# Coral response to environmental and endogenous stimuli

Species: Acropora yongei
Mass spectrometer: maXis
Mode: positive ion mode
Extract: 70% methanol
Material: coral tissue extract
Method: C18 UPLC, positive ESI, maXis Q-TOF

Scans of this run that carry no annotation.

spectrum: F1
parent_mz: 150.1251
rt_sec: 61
ms2:
  - [93.069, 75]
  - [94.067, 144]
  - [106.962, 195]
  - [116.930, 113]
  - [117.064, 113]
  - [118.093, 113]
  - [120.079, 206]
  - [134.096, 810]
  - [134.936, 111]
  - [135.103, 999]
  - [135.136, 215]
  - [136.020, 67]
  - [136.108, 260]
  - [138.958, 127]
  - [139.009, 153]
  - [148.113, 91]
  - [150.126, 375]

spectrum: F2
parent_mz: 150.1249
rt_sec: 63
ms2:
  - [105.067, 99]
  - [107.069, 108]
  - [116.931, 163]
  - [118.065, 97]
  - [118.923, 46]
  - [120.083, 180]
  - [130.065, 116]
  - [134.095, 807]
  - [134.945, 85]
  - [135.104, 999]
  - [136.103, 157]
  - [148.105, 108]
  - [150.129, 141]

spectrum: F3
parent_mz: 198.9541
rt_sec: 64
ms2:
  - [112.962, 138]
  - [115.990, 170]
  - [116.933, 374]
  - [120.958, 188]
  - [122.948, 281]
  - [134.944, 170]
  - [138.953, 368]
  - [139.952, 268]
  - [140.959, 281]
  - [148.947, 154]
  - [150.954, 175]
  - [156.964, 440]
  - [158.970, 466]
  - [168.965, 167]
  - [172.071, 178]
  - [174.976, 999]
  - [175.973, 156]
  - [176.983, 435]

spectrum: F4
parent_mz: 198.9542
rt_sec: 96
ms2:
  - [93.973, 126]
  - [96.091, 157]
  - [114.948, 157]
  - [116.930, 236]
  - [122.949, 279]
  - [138.953, 999]
  - [139.948, 148]
  - [140.958, 231]
  - [148.951, 176]
  - [150.949, 155]
  - [150.977, 134]
  - [156.962, 279]
  - [158.968, 238]
  - [161.956, 134]
  - [168.968, 131]
  - [174.972, 343]
  - [176.979, 348]
  - [188.971, 131]

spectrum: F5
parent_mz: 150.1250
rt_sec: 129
ms2:
  - [107.072, 116]
  - [113.910, 87]
  - [113.965, 99]
  - [116.934, 91]
  - [120.078, 106]
  - [134.096, 889]
  - [134.945, 73]
  - [135.104, 999]
  - [136.102, 114]
  - [146.986, 60]
  - [150.128, 272]

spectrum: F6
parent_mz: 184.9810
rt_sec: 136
ms2:
  - [88.954, 212]
  - [101.948, 345]
  - [103.954, 223]
  - [104.959, 197]
  - [106.962, 999]
  - [115.966, 219]
  - [116.931, 345]
  - [118.934, 186]
  - [120.949, 215]
  - [124.976, 420]
  - [124.998, 275]
  - [126.969, 227]
  - [127.943, 230]
  - [133.977, 227]
  - [134.942, 330]
  - [134.977, 260]
  - [136.946, 260]
  - [142.989, 234]

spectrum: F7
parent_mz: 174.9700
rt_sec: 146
ms2:
  - [97.956, 145]
  - [104.908, 158]
  - [113.011, 166]
  - [116.931, 126]
  - [117.933, 116]
  - [117.992, 134]
  - [120.950, 147]
  - [122.951, 192]
  - [124.975, 179]
  - [133.980, 150]
  - [134.945, 213]
  - [138.952, 825]
  - [140.960, 376]
  - [141.068, 113]
  - [148.945, 171]
  - [156.963, 807]
  - [158.968, 500]
  - [174.971, 999]

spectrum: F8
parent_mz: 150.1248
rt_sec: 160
ms2:
  - [106.062, 66]
  - [107.082, 63]
  - [108.080, 102]
  - [116.932, 69]
  - [117.066, 74]
  - [118.067, 46]
  - [120.080, 166]
  - [120.939, 74]
  - [121.086, 84]
  - [122.093, 55]
  - [134.097, 419]
  - [134.940, 55]
  - [135.104, 999]
  - [136.107, 162]
  - [137.120, 73]
  - [137.972, 69]
  - [150.129, 282]

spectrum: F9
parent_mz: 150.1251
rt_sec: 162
ms2:
  - [91.053, 81]
  - [92.901, 59]
  - [94.065, 149]
  - [106.075, 60]
  - [107.072, 83]
  - [109.097, 64]
  - [116.926, 78]
  - [118.919, 58]
  - [120.080, 151]
  - [120.920, 72]
  - [121.083, 91]
  - [124.971, 77]
  - [134.096, 380]
  - [135.104, 999]
  - [136.106, 246]
  - [136.901, 52]
  - [137.104, 71]
  - [150.123, 71]

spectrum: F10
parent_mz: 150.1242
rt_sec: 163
ms2:
  - [104.047, 65]
  - [105.059, 81]
  - [106.065, 82]
  - [114.918, 56]
  - [116.931, 134]
  - [117.931, 66]
  - [120.082, 254]
  - [121.084, 76]
  - [132.085, 125]
  - [132.838, 58]
  - [134.096, 382]
  - [134.943, 51]
  - [135.103, 999]
  - [136.078, 46]
  - [136.110, 95]
  - [150.127, 280]

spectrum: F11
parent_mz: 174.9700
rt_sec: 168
ms2:
  - [88.952, 183]
  - [98.961, 186]
  - [111.966, 183]
  - [112.956, 192]
  - [113.937, 170]
  - [120.958, 167]
  - [122.952, 419]
  - [133.983, 230]
  - [138.952, 958]
  - [139.954, 274]
  - [140.959, 444]
  - [153.953, 189]
  - [156.962, 999]
  - [157.962, 173]
  - [158.964, 261]
  - [168.966, 214]
  - [173.109, 246]
  - [174.973, 498]

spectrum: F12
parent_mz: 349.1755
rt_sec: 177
ms2:
  - [124.966, 549]
  - [138.093, 774]
  - [153.043, 862]
  - [155.121, 862]
  - [182.976, 674]
  - [206.877, 749]
  - [207.075, 674]
  - [213.037, 537]
  - [225.044, 424]
  - [247.081, 487]
  - [270.920, 787]
  - [279.108, 662]
  - [290.897, 999]
  - [291.108, 637]
  - [292.907, 500]
  - [293.742, 549]
  - [298.884, 849]
  - [347.208, 612]

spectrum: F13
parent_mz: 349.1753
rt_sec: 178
ms2:
  - [141.991, 864]
  - [159.117, 621]
  - [171.119, 891]
  - [194.907, 837]
  - [199.094, 648]
  - [217.152, 648]
  - [229.084, 607]
  - [235.038, 729]
  - [240.902, 756]
  - [253.989, 702]
  - [260.925, 581]
  - [265.011, 553]
  - [274.876, 607]
  - [285.166, 797]
  - [289.911, 769]
  - [292.863, 999]
  - [310.830, 662]
  - [331.105, 594]

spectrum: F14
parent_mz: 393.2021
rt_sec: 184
ms2:
  - [119.077, 603]
  - [127.076, 534]
  - [145.019, 672]
  - [149.023, 999]
  - [151.029, 584]
  - [162.992, 702]
  - [167.051, 722]
  - [187.859, 514]
  - [197.117, 514]
  - [215.025, 682]
  - [215.890, 514]
  - [232.925, 574]
  - [290.908, 514]
  - [292.934, 752]
  - [294.900, 613]
  - [314.889, 554]
  - [319.390, 544]
  - [330.801, 603]

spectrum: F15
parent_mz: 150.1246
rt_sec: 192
ms2:
  - [105.059, 61]
  - [107.082, 43]
  - [118.064, 138]
  - [120.084, 245]
  - [121.079, 52]
  - [122.104, 62]
  - [124.078, 59]
  - [134.061, 62]
  - [134.096, 380]
  - [134.943, 65]
  - [135.104, 999]
  - [136.110, 110]
  - [148.108, 55]
  - [150.127, 249]

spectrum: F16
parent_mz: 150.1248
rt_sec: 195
ms2:
  - [92.052, 75]
  - [104.009, 67]
  - [107.074, 63]
  - [108.077, 118]
  - [116.930, 41]
  - [118.065, 73]
  - [120.081, 209]
  - [121.090, 44]
  - [122.014, 50]
  - [122.102, 88]
  - [134.013, 55]
  - [134.097, 672]
  - [135.104, 999]
  - [136.106, 137]
  - [136.987, 63]
  - [148.106, 48]
  - [150.128, 165]

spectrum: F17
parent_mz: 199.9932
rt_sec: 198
ms2:
  - [69.072, 136]
  - [95.084, 183]
  - [106.954, 171]
  - [113.965, 154]
  - [120.953, 174]
  - [122.948, 347]
  - [123.947, 139]
  - [126.970, 146]
  - [134.941, 156]
  - [138.957, 332]
  - [140.959, 999]
  - [156.960, 454]
  - [158.968, 389]
  - [168.965, 141]
  - [174.974, 352]
  - [176.979, 285]
  - [191.026, 141]
  - [192.984, 146]

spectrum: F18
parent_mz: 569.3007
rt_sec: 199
ms2:
  - [125.022, 999]
  - [135.005, 626]
  - [243.050, 805]
  - [255.085, 700]
  - [307.157, 671]
  - [316.020, 671]
  - [339.090, 686]
  - [374.907, 715]
  - [374.934, 715]
  - [394.813, 656]
  - [411.794, 999]
  - [420.331, 775]
  - [435.921, 984]
  - [451.503, 805]
  - [458.827, 745]
  - [465.763, 864]
  - [491.012, 849]
  - [548.867, 656]

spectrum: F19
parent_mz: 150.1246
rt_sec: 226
ms2:
  - [93.068, 50]
  - [94.067, 54]
  - [104.009, 50]
  - [106.065, 57]
  - [107.070, 49]
  - [108.083, 40]
  - [114.955, 52]
  - [116.065, 48]
  - [116.935, 91]
  - [120.082, 264]
  - [121.084, 53]
  - [122.084, 45]
  - [134.097, 390]
  - [134.938, 48]
  - [135.103, 999]
  - [136.105, 138]
  - [137.113, 96]

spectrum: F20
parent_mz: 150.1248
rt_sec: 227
ms2:
  - [105.059, 43]
  - [106.005, 49]
  - [106.064, 80]
  - [108.085, 60]
  - [115.055, 52]
  - [117.053, 43]
  - [120.080, 160]
  - [134.097, 505]
  - [134.943, 44]
  - [135.105, 999]
  - [136.108, 146]

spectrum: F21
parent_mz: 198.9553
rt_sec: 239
ms2:
  - [105.004, 155]
  - [120.955, 136]
  - [122.950, 320]
  - [138.002, 155]
  - [138.952, 503]
  - [139.010, 170]
  - [140.959, 727]
  - [156.961, 290]
  - [157.969, 144]
  - [158.973, 583]
  - [159.029, 133]
  - [159.972, 165]
  - [168.967, 149]
  - [174.973, 245]
  - [175.980, 173]
  - [176.980, 999]
  - [177.992, 136]
  - [181.981, 168]

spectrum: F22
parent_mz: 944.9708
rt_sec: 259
ms2:
  - [62.906, 117]
  - [107.965, 282]
  - [179.005, 131]
  - [369.016, 303]
  - [407.159, 110]
  - [475.169, 124]
  - [686.722, 310]
  - [727.768, 220]
  - [733.718, 276]
  - [738.881, 186]
  - [748.269, 344]
  - [782.742, 420]
  - [792.656, 289]
  - [928.221, 193]
  - [928.634, 124]
  - [941.303, 158]
  - [944.981, 999]

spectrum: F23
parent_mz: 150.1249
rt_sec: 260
ms2:
  - [91.054, 59]
  - [108.908, 47]
  - [120.081, 227]
  - [134.097, 438]
  - [135.104, 999]
  - [136.108, 117]
  - [150.129, 103]

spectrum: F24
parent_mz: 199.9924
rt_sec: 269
ms2:
  - [89.939, 206]
  - [96.936, 210]
  - [101.948, 200]
  - [101.963, 183]
  - [120.953, 400]
  - [122.949, 420]
  - [123.945, 183]
  - [134.938, 170]
  - [136.938, 236]
  - [138.953, 526]
  - [140.962, 999]
  - [141.953, 170]
  - [147.005, 236]
  - [156.964, 573]
  - [158.971, 762]
  - [169.009, 160]
  - [174.970, 493]
  - [176.981, 676]

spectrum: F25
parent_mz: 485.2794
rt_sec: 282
ms2:
  - [138.105, 101]
  - [158.086, 126]
  - [173.133, 100]
  - [291.115, 95]
  - [314.169, 95]
  - [319.244, 114]
  - [337.251, 272]
  - [338.259, 107]
  - [367.118, 107]
  - [371.658, 97]
  - [412.282, 999]
  - [413.287, 317]
  - [418.139, 139]
  - [426.330, 95]
  - [430.293, 299]
  - [431.298, 171]
  - [448.308, 101]
  - [470.288, 114]

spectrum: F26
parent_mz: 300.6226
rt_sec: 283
ms2:
  - [105.071, 495]
  - [150.999, 504]
  - [156.069, 495]
  - [173.028, 495]
  - [175.047, 495]
  - [190.089, 571]
  - [193.083, 604]
  - [204.122, 520]
  - [213.127, 537]
  - [221.127, 495]
  - [227.106, 495]
  - [230.934, 571]
  - [235.964, 613]
  - [244.129, 999]
  - [253.134, 520]
  - [265.021, 554]
  - [281.101, 487]
  - [282.926, 529]

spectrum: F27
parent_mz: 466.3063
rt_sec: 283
ms2:
  - [150.135, 144]
  - [158.080, 258]
  - [199.149, 320]
  - [211.149, 151]
  - [213.165, 263]
  - [223.150, 196]
  - [225.163, 140]
  - [227.144, 261]
  - [227.178, 273]
  - [229.158, 230]
  - [243.177, 174]
  - [295.203, 170]
  - [319.242, 304]
  - [320.247, 206]
  - [337.252, 922]
  - [338.259, 225]
  - [412.285, 999]
  - [413.287, 210]

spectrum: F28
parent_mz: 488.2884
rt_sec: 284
ms2:
  - [170.101, 712]
  - [187.080, 554]
  - [205.055, 564]
  - [213.049, 495]
  - [233.071, 485]
  - [235.099, 505]
  - [263.129, 485]
  - [311.831, 712]
  - [335.392, 455]
  - [342.839, 485]
  - [350.208, 623]
  - [374.815, 564]
  - [414.284, 999]
  - [431.268, 485]
  - [444.309, 673]
  - [452.286, 673]
  - [470.292, 514]
  - [471.272, 505]

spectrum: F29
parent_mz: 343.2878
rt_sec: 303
ms2:
  - [109.066, 139]
  - [111.079, 123]
  - [113.129, 142]
  - [127.069, 158]
  - [134.950, 191]
  - [139.002, 139]
  - [141.066, 123]
  - [153.090, 142]
  - [206.051, 194]
  - [213.086, 150]
  - [240.233, 999]
  - [241.239, 164]
  - [244.974, 175]
  - [272.919, 136]
  - [294.117, 150]
  - [306.902, 188]
  - [312.858, 161]
  - [324.385, 145]

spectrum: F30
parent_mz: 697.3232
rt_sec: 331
ms2:
  - [123.079, 604]
  - [135.003, 685]
  - [201.164, 708]
  - [208.110, 604]
  - [253.144, 674]
  - [279.153, 558]
  - [293.177, 604]
  - [322.064, 546]
  - [359.162, 674]
  - [377.873, 581]
  - [489.796, 616]
  - [494.795, 674]
  - [513.838, 999]
  - [518.726, 569]
  - [535.278, 906]
  - [552.769, 569]
  - [573.772, 732]
  - [584.794, 604]
